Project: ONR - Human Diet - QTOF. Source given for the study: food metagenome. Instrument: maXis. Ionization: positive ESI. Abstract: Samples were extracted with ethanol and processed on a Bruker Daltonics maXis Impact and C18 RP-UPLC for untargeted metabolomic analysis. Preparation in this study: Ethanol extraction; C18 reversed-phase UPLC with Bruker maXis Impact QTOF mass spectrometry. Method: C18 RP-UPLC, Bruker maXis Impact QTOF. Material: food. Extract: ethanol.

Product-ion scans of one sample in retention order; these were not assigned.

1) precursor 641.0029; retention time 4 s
602.0215	100

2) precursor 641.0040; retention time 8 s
296.4906	24
602.0264	100

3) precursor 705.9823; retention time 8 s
455.9891	4
582.0310	4
602.0197	17
622.0293	8
644.0107	100
645.0125	11
646.0186	4
685.9659	10
705.9776	36

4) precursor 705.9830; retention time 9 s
602.0218	23
603.0262	6
622.0197	7
639.9538	5
644.0098	100
645.0203	19
646.0163	8
685.9811	8
705.9813	56

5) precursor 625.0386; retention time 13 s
202.9695	4
477.9893	5
540.0057	11
558.0181	4
622.0291	100
623.0328	18

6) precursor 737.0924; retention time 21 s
116.0703	34
622.0292	100
623.0320	15

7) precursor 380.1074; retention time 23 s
155.0279	9
161.0280	4
170.0332	5
191.0385	15
200.0440	36
203.0525	100

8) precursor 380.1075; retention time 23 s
155.0280	9
170.0334	5
191.0386	14
200.0437	34
203.0525	100
204.0559	5

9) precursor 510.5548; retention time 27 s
85.0309	16
98.9773	34
127.0394	33
145.0486	21
158.9949	80
166.9852	16
170.9957	48
177.0085	56
189.0073	41
189.9797	17
192.9735	26
201.0069	17
203.0504	29
204.9775	21
212.9228	100
219.0163	82
224.9259	21
230.9384	32
241.0008	17
242.9349	38
249.0319	24
260.9403	19
279.0388	40
294.0034	26
314.9524	41
329.0860	27
332.9652	42
455.9925	17

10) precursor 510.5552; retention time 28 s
98.9724	14
110.9767	36
152.9917	14
158.9957	100
166.9608	25
170.9950	62
177.0061	36
189.0057	44
191.0395	14
192.9783	14
201.0051	13
203.0521	39
207.0139	16
209.0549	15
212.9247	82
217.9765	14
219.0186	52
230.9368	44
231.0185	15
242.9339	26
249.0276	29
251.9948	14
275.1070	15
279.0388	19
332.9706	47
333.0848	15
369.0424	17
455.9925	16

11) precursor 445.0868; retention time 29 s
98.9750	29
110.9773	11
144.9807	20
158.9966	100
159.9978	11
162.9908	15
170.9970	66
174.9908	14
177.0063	54
189.0063	69
191.0373	21
193.0001	13
200.0433	34
203.0524	18
205.0016	10
207.0155	18
219.0172	100
231.0159	15
237.0285	20
249.0271	31
255.0343	9
261.0296	7
263.1382	11
265.0236	42
267.0848	12
279.0383	34
283.0336	8
291.0345	8

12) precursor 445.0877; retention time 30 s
98.9756	12
110.9745	7
116.9861	8
128.9857	10
144.9800	29
158.9961	100
159.9994	6
162.9916	9
170.9959	62
174.9911	15
177.0070	43
182.0340	6
189.0074	53
191.0370	7
200.0448	20
201.0067	9
203.0530	11
205.0019	11
207.0177	14
209.0447	6
219.0166	64
231.0192	6
237.0290	9
249.0288	29
265.0237	33
267.1199	6
279.0385	24
283.0334	9

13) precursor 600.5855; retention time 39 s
98.9739	24
128.9916	20
142.9505	25
158.9951	47
170.9948	84
177.0072	48
182.9955	19
189.0050	24
200.0451	63
203.0533	20
219.0182	94
231.0184	22
239.9947	20
249.0300	77
267.0333	17
279.0386	100
280.0370	21
309.0463	23
313.0222	21
455.9833	18
477.9928	17

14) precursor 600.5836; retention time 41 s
158.9951	42
170.9934	23
177.0083	26
189.0116	35
200.0438	64
201.0074	61
219.0165	100
237.0279	19
249.0291	52
261.0249	20
267.0015	18
279.0361	81
309.0480	29

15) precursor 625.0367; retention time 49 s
477.9895	5
540.0065	11
622.0289	100
623.0317	17

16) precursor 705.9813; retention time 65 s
602.0229	28
644.0085	100
645.0126	5
705.9869	29

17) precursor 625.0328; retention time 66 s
477.9893	4
540.0062	12
622.0286	100
623.0317	18

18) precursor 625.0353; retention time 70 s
477.9900	4
540.0058	11
622.0287	100
623.0319	17

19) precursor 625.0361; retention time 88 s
477.9884	4
540.0058	11
622.0285	100
623.0313	17

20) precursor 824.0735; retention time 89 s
203.0520	100
204.0554	10
644.0093	42
645.0115	8

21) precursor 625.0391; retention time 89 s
477.9894	4
540.0060	11
558.0171	4
622.0286	100
623.0311	18

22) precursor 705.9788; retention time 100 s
602.0246	20
644.0094	100
645.0054	10
685.9846	4
705.9820	52

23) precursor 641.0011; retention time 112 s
582.0085	24
602.0196	100
603.0268	22

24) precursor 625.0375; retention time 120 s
477.9895	4
540.0060	11
622.0288	100
623.0319	17

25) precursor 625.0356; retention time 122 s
477.9895	4
540.0060	10
622.0285	100
623.0320	17

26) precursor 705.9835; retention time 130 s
602.0221	16
603.0316	4
644.0104	100
645.0175	16
705.9792	33

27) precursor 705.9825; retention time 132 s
84.9575	5
582.0183	6
602.0249	21
622.0210	5
644.0110	100
645.0085	20
685.9607	9
705.9856	32

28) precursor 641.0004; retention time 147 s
602.0272	100
603.0298	46

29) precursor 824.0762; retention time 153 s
135.0019	4
203.0526	100
204.0560	10
644.0123	52
645.0137	15

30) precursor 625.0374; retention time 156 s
477.9896	5
540.0065	12
558.0159	4
622.0284	100
623.0316	17

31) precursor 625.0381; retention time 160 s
540.0057	11
622.0284	100
623.0316	18

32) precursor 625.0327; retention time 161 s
477.9888	4
540.0059	11
622.0286	100
623.0314	17

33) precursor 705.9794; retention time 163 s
582.0175	6
602.0178	16
644.0088	100
645.0182	16
646.0050	7
705.9772	27

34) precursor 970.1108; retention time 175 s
185.0417	17
349.0892	100
350.0919	19
351.0961	5

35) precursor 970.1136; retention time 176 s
185.0422	11
349.0899	100
350.0918	16

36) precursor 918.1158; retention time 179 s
185.0419	15
297.0946	100
298.0992	18

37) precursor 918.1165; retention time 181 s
185.0420	12
297.0942	100
298.0983	17

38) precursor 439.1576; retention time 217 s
437.2349	73
439.1571	100

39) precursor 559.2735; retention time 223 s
163.0763	3
185.0430	6
311.1298	3
413.2157	9
559.2727	100

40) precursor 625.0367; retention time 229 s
477.9896	4
540.0052	11
622.0286	100
623.0317	17

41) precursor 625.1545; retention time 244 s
477.9890	5
540.0054	13
558.0160	4
622.0289	100
623.0316	21

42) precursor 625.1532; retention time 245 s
477.9889	5
540.0068	12
558.0169	4
622.0287	100
623.0315	22

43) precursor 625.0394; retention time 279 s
477.9893	4
540.0057	11
622.0292	100
623.0328	17

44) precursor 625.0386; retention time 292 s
477.9893	4
540.0066	11
622.0287	100
623.0311	18

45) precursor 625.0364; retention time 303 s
477.9894	4
540.0059	12
622.0286	100
623.0314	18

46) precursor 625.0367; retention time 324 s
477.9886	4
540.0065	11
622.0291	100
623.0321	17

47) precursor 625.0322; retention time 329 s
477.9894	5
540.0065	11
622.0288	100
623.0315	17

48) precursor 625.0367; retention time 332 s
477.9895	4
540.0063	12
622.0289	100
623.0318	17

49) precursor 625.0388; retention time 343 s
477.9891	4
540.0054	11
622.0291	100
623.0317	18

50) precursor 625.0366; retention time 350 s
477.9894	4
540.0063	11
622.0292	100
623.0314	17

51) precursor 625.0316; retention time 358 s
477.9902	4
540.0060	11
622.0286	100
623.0316	17
